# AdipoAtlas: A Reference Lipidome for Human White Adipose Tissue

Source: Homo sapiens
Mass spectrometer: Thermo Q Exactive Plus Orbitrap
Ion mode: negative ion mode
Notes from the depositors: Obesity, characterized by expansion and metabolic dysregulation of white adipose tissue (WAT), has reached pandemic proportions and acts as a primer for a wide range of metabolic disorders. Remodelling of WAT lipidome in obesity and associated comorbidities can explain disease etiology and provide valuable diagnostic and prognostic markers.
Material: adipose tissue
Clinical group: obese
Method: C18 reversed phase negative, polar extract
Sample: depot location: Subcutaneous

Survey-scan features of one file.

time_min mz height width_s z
12.67 432.865 3.6e4 24 -
12.68 230.766 1.2e5 22 -
12.68 592.838 3.5e4 10 -
12.69 225.897 3.7e4 27 -
12.71 230.900 3.7e4 25 -
12.72 356.924 5.7e4 144 -
12.73 298.887 5.2e4 26 -
12.74 158.978 6.6e5 36 -
12.74 578.869 8.4e4 25 -
12.74 604.872 4.6e4 24 -
12.74 594.854 3.8e4 25 -
12.74 167.837 3.5e4 26 -
12.75 328.904 4.2e4 31 -
12.77 239.949 4.1e4 28 -
12.84 409.311 6.9e4 12 1
12.84 828.481 6.5e4 15 -
12.84 889.448 3.9e4 13 -
12.87 759.490 3.1e5 13 1
12.87 593.406 7.6e4 10 1
12.87 631.479 6.3e4 11 -
12.87 1054.516 5.8e4 10 1
12.88 840.524 2.9e5 11 1
12.88 919.544 2.9e5 10 1
12.88 827.478 1.4e5 14 -
12.88 987.532 7.6e4 10 -
12.88 895.465 7.1e4 15 1
12.88 908.512 6.6e4 10 -
12.88 173.926 4.7e4 115 -
12.88 749.462 3.9e4 13 1
12.89 963.452 3.6e4 17 1
12.90 206.973 3.8e5 116 -
12.90 867.543 5.9e4 10 1
12.90 843.524 4.8e4 11 1
12.91 918.541 5.9e5 10 -
12.91 852.559 3.2e5 10 1
12.91 986.528 1.5e5 11 -
12.92 804.546 2.3e5 10 -
12.96 805.550 1.2e5 10 -
13.04 216.937 4.3e4 7 -
13.05 256.955 9.7e4 50 -
13.06 172.958 6.0e4 8 -
13.11 216.937 4.5e4 2 -
13.12 717.519 5.6e4 14 1
13.18 637.432 3.7e4 9 -
13.19 216.937 5.5e4 18 -
13.31 707.497 4.3e4 10 -
13.31 826.482 3.9e4 10 -
13.31 740.462 3.6e4 11 -
13.31 814.446 4.7e4 11 -
13.31 818.458 4.0e4 10 -
13.35 705.490 4.9e5 11 1
13.35 824.475 3.0e5 10 1
13.35 802.478 2.2e5 11 1
13.35 642.493 2.0e5 10 1
13.35 746.459 1.4e5 11 1
13.35 714.496 3.9e4 12 1
13.35 772.462 3.5e4 8 -
13.36 134.865 1.1e6 9 -
13.36 750.422 4.9e4 11 -
13.36 740.393 4.2e4 12 -
13.44 134.865 1.1e6 5 -
13.46 372.901 1.4e5 147 -
13.46 243.947 6.8e4 117 -
13.46 634.890 4.5e4 23 -
13.49 134.865 1.2e6 12 -
13.50 144.895 3.7e4 152 -
13.59 232.915 1.4e5 112 -
13.59 298.887 5.5e4 73 -
13.60 469.913 4.6e4 95 -
13.64 216.937 6.8e4 25 -
13.64 560.886 6.0e4 94 -
13.64 170.833 4.6e4 55 -
13.65 129.976 3.3e5 109 -
13.67 572.851 1.0e5 98 -
13.69 504.864 1.3e5 84 -
13.69 300.902 1.6e5 109 -
13.69 580.866 3.8e4 64 -
13.73 358.861 3.5e4 58 -
13.74 514.893 5.0e5 108 -
13.74 232.764 1.3e5 77 -
13.74 249.964 8.5e4 126 -
13.74 526.866 7.0e4 98 -
13.74 498.847 4.1e4 74 -
13.75 167.837 3.8e4 52 -
13.75 356.888 3.8e4 75 -
13.79 142.896 7.9e4 485 -
13.80 169.833 3.6e4 52 -
13.81 284.924 5.0e4 81 -
13.81 327.921 4.3e4 95 -
13.82 452.923 6.1e5 105 -
13.82 374.906 2.2e5 104 -
13.82 104.954 1.6e5 112 -
13.82 576.864 1.5e5 101 -
13.82 146.966 1.2e5 58 -
13.82 230.766 1.1e5 80 -
13.82 424.911 7.8e4 113 -
13.82 530.867 7.8e4 105 -
13.82 621.437 7.0e4 11 1
13.82 265.950 6.3e4 101 -
13.82 506.861 5.9e4 62 -
13.82 312.875 5.5e4 80 -
13.82 574.848 4.1e4 56 -
13.82 121.944 3.5e4 59 -
13.82 578.869 9.8e4 93 -
13.82 296.890 7.7e4 74 -
13.82 259.933 6.0e4 81 -
13.82 228.903 5.5e4 80 -
13.83 240.929 1.2e5 109 -
13.83 370.886 7.8e4 81 -
13.84 234.761 9.4e4 59 -
13.84 395.908 5.6e4 90 -
13.84 396.891 5.3e4 110 -
13.84 500.853 3.9e4 59 -
13.85 308.916 1.3e5 107 -
13.85 148.950 6.5e4 89 -
13.87 134.865 1.2e6 16 -
13.88 216.937 6.3e4 30 -
13.88 170.944 9.3e4 87 -
13.89 537.900 3.6e4 74 -
13.90 379.922 7.8e4 110 -
13.91 244.888 5.8e4 80 -
13.92 708.826 4.0e4 73 -
13.94 447.909 5.8e4 99 -
13.94 404.882 4.3e4 58 -
13.94 380.863 3.8e4 73 -
13.95 134.865 1.2e6 5 -
13.95 368.889 2.1e5 106 -
13.96 102.957 4.2e5 114 -
13.96 306.919 3.8e5 108 -
13.96 238.932 3.5e5 110 -
13.96 582.881 3.2e5 103 -
13.96 430.928 1.1e5 106 -
13.96 598.854 6.0e4 96 -
13.96 604.872 6.0e4 95 -
13.96 438.874 5.9e4 75 -
13.96 512.878 5.3e4 72 -
13.96 432.865 4.0e4 68 -
13.97 378.918 1.0e6 147 -
13.97 310.931 8.4e5 139 -
13.97 158.978 6.8e5 66 -
13.97 446.906 6.1e5 109 -
13.97 520.910 3.7e5 103 -
13.97 588.898 2.5e5 93 -
13.97 442.894 1.8e5 103 -
13.97 322.904 1.7e5 108 -
13.97 510.881 1.5e5 101 -
13.97 390.892 1.1e5 104 -
13.97 644.851 1.0e5 100 -
13.97 451.292 1.0e5 32 1
13.97 468.896 9.2e4 105 -
13.97 197.963 8.8e4 63 -
13.97 332.922 8.1e4 114 -
13.97 498.916 8.0e4 101 -
13.97 376.903 8.0e4 80 -
13.97 492.899 7.7e4 103 -
13.97 515.897 5.9e4 95 -
13.97 628.873 4.6e4 46 -
13.97 364.877 4.3e4 78 -
13.97 531.883 3.6e4 75 -
13.98 436.877 1.4e5 105 -
13.98 458.879 8.1e4 101 1
13.98 354.909 4.1e4 74 -
13.99 288.936 1.1e5 146 -
13.99 136.872 3.9e4 57 -
14.00 352.912 7.7e4 74 -
14.00 640.839 6.2e4 74 -
14.00 521.913 4.0e4 80 -
14.01 384.935 7.8e5 112 -
14.01 254.917 2.4e5 114 -
14.01 508.876 2.0e5 108 -
14.01 401.925 6.1e4 100 -
14.01 302.899 5.9e4 79 -
14.02 333.938 9.5e4 103 -
14.07 134.865 1.2e6 7 -
14.08 520.849 6.9e4 101 -
14.13 536.884 8.7e4 100 -
14.13 452.862 7.6e4 100 -
14.13 444.891 6.7e4 81 -
14.13 364.938 6.3e4 92 -
14.14 589.901 3.5e4 33 -
14.16 463.896 3.9e4 89 -
14.16 230.900 3.7e4 74 -
14.16 566.834 3.6e4 59 -
14.20 453.926 5.4e4 96 -
14.22 134.865 1.2e6 17 -
14.23 385.939 5.7e4 104 -
14.24 311.934 5.8e4 105 -
14.28 594.854 4.3e4 72 -
14.28 292.987 3.5e4 86 -
14.29 646.856 5.6e4 91 -
14.34 234.912 5.1e4 104 -
14.34 854.830 3.9e4 18 -
14.37 650.868 1.7e5 96 -
14.37 216.937 3.9e4 2 -
14.38 718.855 9.6e4 89 -
14.39 594.435 9.7e4 11 -
14.39 526.468 5.8e4 10 -
14.39 596.411 5.4e4 11 -
14.39 526.426 5.3e4 6 -
14.39 792.860 4.3e4 12 -
